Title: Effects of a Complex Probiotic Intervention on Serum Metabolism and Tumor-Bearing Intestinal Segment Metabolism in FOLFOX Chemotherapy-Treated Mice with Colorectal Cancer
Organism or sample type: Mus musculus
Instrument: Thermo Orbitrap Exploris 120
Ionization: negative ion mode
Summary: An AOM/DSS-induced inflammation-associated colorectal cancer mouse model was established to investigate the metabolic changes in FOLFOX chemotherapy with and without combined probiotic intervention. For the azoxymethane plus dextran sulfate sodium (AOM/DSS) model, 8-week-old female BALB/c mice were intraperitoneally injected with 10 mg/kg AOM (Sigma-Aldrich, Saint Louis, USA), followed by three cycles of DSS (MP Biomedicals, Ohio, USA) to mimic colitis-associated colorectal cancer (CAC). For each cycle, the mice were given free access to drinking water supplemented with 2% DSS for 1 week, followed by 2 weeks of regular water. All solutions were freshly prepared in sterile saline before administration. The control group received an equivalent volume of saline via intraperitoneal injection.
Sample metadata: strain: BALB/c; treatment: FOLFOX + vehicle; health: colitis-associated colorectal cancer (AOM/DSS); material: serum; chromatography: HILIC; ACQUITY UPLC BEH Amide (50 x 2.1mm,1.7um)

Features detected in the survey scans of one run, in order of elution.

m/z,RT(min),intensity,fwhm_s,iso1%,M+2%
162.022,1.69,1.2e6,3,-,-
117.055,1.69,1.2e6,3,-,-
149.045,1.69,9.3e5,4,-,-
85.063,1.69,7.5e5,2,-,-
99.008,1.69,6.8e5,13,-,-
262.111,1.69,6.7e5,3,-,-
159.029,1.69,4.2e5,5,-,-
79.957,1.69,3.3e5,10,-,-
135.894,1.69,3.1e5,13,-,-
105.019,1.69,2.4e5,17,-,-
133.014,1.69,2.4e5,5,-,-
315.208,1.69,2.2e5,24,-,-
779.580,1.70,2.2e6,4,51,45
790.569,1.70,2.1e6,4,-,-
789.566,1.70,2.0e6,3,-,-
833.629,1.70,2.0e6,12,43,49
74.024,1.70,1.8e6,2,-,-
883.529,1.70,1.5e6,4,38,-
99.045,1.70,1.0e6,2,-,-
777.565,1.70,9.5e5,4,53,-
839.497,1.70,9.1e5,3,40,75
287.089,1.70,8.9e5,3,-,-
136.891,1.70,8.3e5,10,-,-
961.553,1.70,8.0e5,3,-,-
208.028,1.70,7.9e5,21,-,-
341.196,1.70,7.8e5,3,-,-
137.986,1.70,7.8e5,3,-,-
332.076,1.70,7.3e5,3,-,-
195.032,1.70,7.1e5,4,-,-
885.543,1.70,7.0e5,3,-,-
84.839,1.70,6.7e5,3,-,-
815.581,1.70,6.0e5,9,-,-
689.551,1.70,6.0e5,3,-,-
163.039,1.70,6.0e5,3,-,-
711.519,1.70,5.6e5,3,-,-
365.088,1.70,5.4e5,3,-,-
713.560,1.70,5.2e5,3,-,-
816.583,1.70,5.2e5,3,-,-
217.028,1.70,5.0e5,6,-,-
282.037,1.70,4.6e5,4,-,-
85.285,1.70,4.5e5,3,-,-
831.614,1.70,4.3e5,4,50,-
119.034,1.70,3.4e5,5,-,-
271.154,1.70,2.9e5,5,-,-
303.011,1.70,2.9e5,5,-,-
171.056,1.70,2.6e5,9,-,-
808.613,1.70,2.0e5,4,-,-
157.061,1.70,1.9e5,5,-,-
761.536,1.71,2.1e6,3,-,-
230.039,1.71,2.0e6,3,-,-
395.099,1.71,2.0e6,3,-,-
947.574,1.71,1.8e6,2,-,-
250.107,1.71,1.6e6,3,-,-
715.572,1.71,1.1e6,5,41,-
823.522,1.71,9.9e5,5,55,68
919.594,1.71,9.5e5,3,-,-
191.019,1.71,9.3e5,16,-,-
122.975,1.71,8.3e5,10,-,-
185.021,1.71,7.5e5,14,-,-
165.019,1.71,6.5e5,3,-,-
617.271,1.71,6.2e5,12,-,-
749.533,1.71,6.0e5,4,-,-
394.103,1.71,5.5e5,3,-,-
228.992,1.71,4.6e5,5,-,-
822.510,1.71,4.5e5,7,-,-
154.947,1.71,4.4e5,15,-,-
200.985,1.71,3.9e5,4,-,-
116.035,1.71,3.7e5,11,-,-
890.599,1.71,3.3e5,3,-,-
226.986,1.71,2.9e5,12,-,-
151.948,1.71,2.8e5,13,-,-
212.001,1.71,2.5e5,14,-,-
329.151,1.71,2.5e5,11,-,-
317.224,1.71,2.3e5,21,-,-
200.032,1.71,1.8e5,5,-,-
883.615,1.72,2.1e6,5,49,-
894.631,1.72,1.4e6,3,58,-
248.095,1.72,1.4e6,3,-,-
373.149,1.72,1.1e6,3,-,-
226.011,1.72,7.2e5,5,-,-
267.108,1.72,5.7e5,3,-,-
843.657,1.72,5.2e5,4,49,-
815.626,1.72,5.2e5,4,38,-
895.577,1.72,5.0e5,4,67,49
170.082,1.72,4.9e5,3,-,-
85.029,1.72,4.3e5,5,-,-
838.484,1.72,3.9e5,7,-,-
236.104,1.72,3.1e5,15,-,-
469.099,1.72,2.8e5,5,-,-
125.899,1.72,2.4e5,11,-,-
184.385,1.72,2.4e5,5,-,-
986.549,1.73,2.1e6,3,47,-
82.170,1.73,2.0e6,7,-,-
204.029,1.73,1.9e6,3,-,-
871.687,1.73,1.7e6,9,53,-
163.060,1.73,1.3e6,4,-,-
116.928,1.73,9.6e5,13,-,-
82.282,1.73,9.2e5,7,-,-
381.146,1.73,9.0e5,4,23,-
112.985,1.73,8.8e5,19,-,-
869.670,1.73,6.9e5,4,46,-
84.951,1.73,6.2e5,7,-,-
923.594,1.73,5.7e5,6,61,-
81.724,1.73,5.2e5,5,-,-
75.008,1.73,5.1e5,20,-,-
279.134,1.73,4.9e5,3,-,-
496.245,1.73,4.9e5,14,-,-
803.627,1.73,4.2e5,3,-,-
179.988,1.73,4.1e5,13,-,-
785.576,1.73,4.0e5,4,-,-
593.371,1.73,4.0e5,3,-,-
739.462,1.73,3.9e5,5,-,-
299.185,1.73,3.3e5,5,-,-
227.043,1.73,3.3e5,11,-,-
392.210,1.73,3.1e5,3,-,-
793.477,1.73,2.7e5,5,-,-
277.216,1.73,2.2e5,12,-,-
198.017,1.73,2.0e5,16,-,-
690.558,1.73,1.7e5,9,-,-
345.169,1.74,1.9e6,4,19,-
492.772,1.74,1.7e6,3,52,-
594.378,1.74,1.2e6,5,57,-
238.988,1.74,1.1e6,3,-,-
87.045,1.74,1.1e6,7,-,-
147.066,1.74,7.5e5,9,-,-
141.489,1.74,7.4e5,3,-,-
580.863,1.74,5.2e5,3,-,-
87.735,1.74,4.8e5,4,-,-
861.547,1.74,4.3e5,7,-,-
82.172,1.74,3.4e5,7,-,-
119.976,1.74,2.4e5,3,-,-
185.042,1.74,2.4e5,9,-,-
82.393,1.74,2.3e5,4,-,-
115.003,1.74,2.2e5,11,-,-
227.201,1.74,2.1e5,12,-,-
87.846,1.74,2.1e5,3,-,-
221.154,1.74,2.0e5,7,-,-
775.593,1.75,2.1e6,5,47,-
577.299,1.75,1.1e6,5,-,-
131.034,1.75,9.1e5,13,-,-
223.075,1.75,8.8e5,3,-,-
179.046,1.75,7.9e5,3,-,-
129.055,1.75,6.9e5,18,-,-
415.160,1.75,6.1e5,3,-,-
335.100,1.75,6.1e5,5,-,-
859.602,1.75,4.8e5,5,56,-
480.274,1.75,3.1e5,5,-,-
686.529,1.75,2.8e5,6,-,-
89.512,1.75,2.0e5,4,-,-
843.580,1.76,1.6e6,5,-,-
182.075,1.76,1.4e6,3,-,-
134.061,1.76,1.1e6,3,-,-
214.027,1.76,1.1e6,3,-,-
726.520,1.76,1.1e6,7,22,-
219.058,1.76,1.0e6,3,-,-
284.267,1.76,9.7e5,83,-,-
605.298,1.76,6.6e5,5,-,-
73.029,1.76,5.8e5,19,-,-
139.092,1.76,5.6e5,3,-,-
744.562,1.76,5.1e5,5,-,-
879.602,1.76,4.1e5,3,-,-
327.231,1.76,3.6e5,13,-,-
133.050,1.76,3.2e5,13,-,-
908.645,1.76,3.0e5,3,-,-
869.601,1.76,2.7e5,6,-,-
88.004,1.76,2.7e5,13,-,-
760.521,1.76,1.8e5,4,-,-
101.024,1.77,1.5e6,6,-,-
819.538,1.77,1.1e6,6,38,30
84.843,1.77,7.1e5,5,-,-
189.058,1.77,5.7e5,3,-,-
181.086,1.77,5.5e5,3,-,-
84.396,1.77,5.4e5,5,-,-
208.060,1.77,5.4e5,3,-,-
835.511,1.77,5.4e5,5,-,-
162.022,1.77,4.5e5,3,-,-
303.144,1.77,3.7e5,3,-,-
581.870,1.77,3.3e5,4,-,-
819.492,1.77,3.2e5,6,77,-
190.396,1.77,2.2e5,4,-,-
111.019,1.77,1.7e5,4,-,-
265.118,1.79,1.5e6,3,-,-
317.159,1.79,1.5e6,3,-,-
750.537,1.79,1.1e6,7,-,-
874.662,1.79,1.1e6,3,48,-
130.087,1.79,9.9e5,3,-,-
211.108,1.79,5.2e5,21,-,-
859.553,1.79,5.1e5,5,53,-
685.528,1.79,5.0e5,6,-,-
83.063,1.79,3.5e5,5,-,-
80.391,1.79,3.2e5,6,-,-
896.632,1.79,3.0e5,5,-,-
520.375,1.79,1.9e5,5,-,-
674.529,1.79,1.6e5,4,-,-
709.503,1.80,2.0e6,5,45,41
975.570,1.80,8.5e5,3,43,-
803.586,1.80,6.8e5,5,52,-
844.585,1.80,6.4e5,5,-,-
642.484,1.80,5.0e5,3,-,-
701.558,1.80,4.7e5,3,-,-
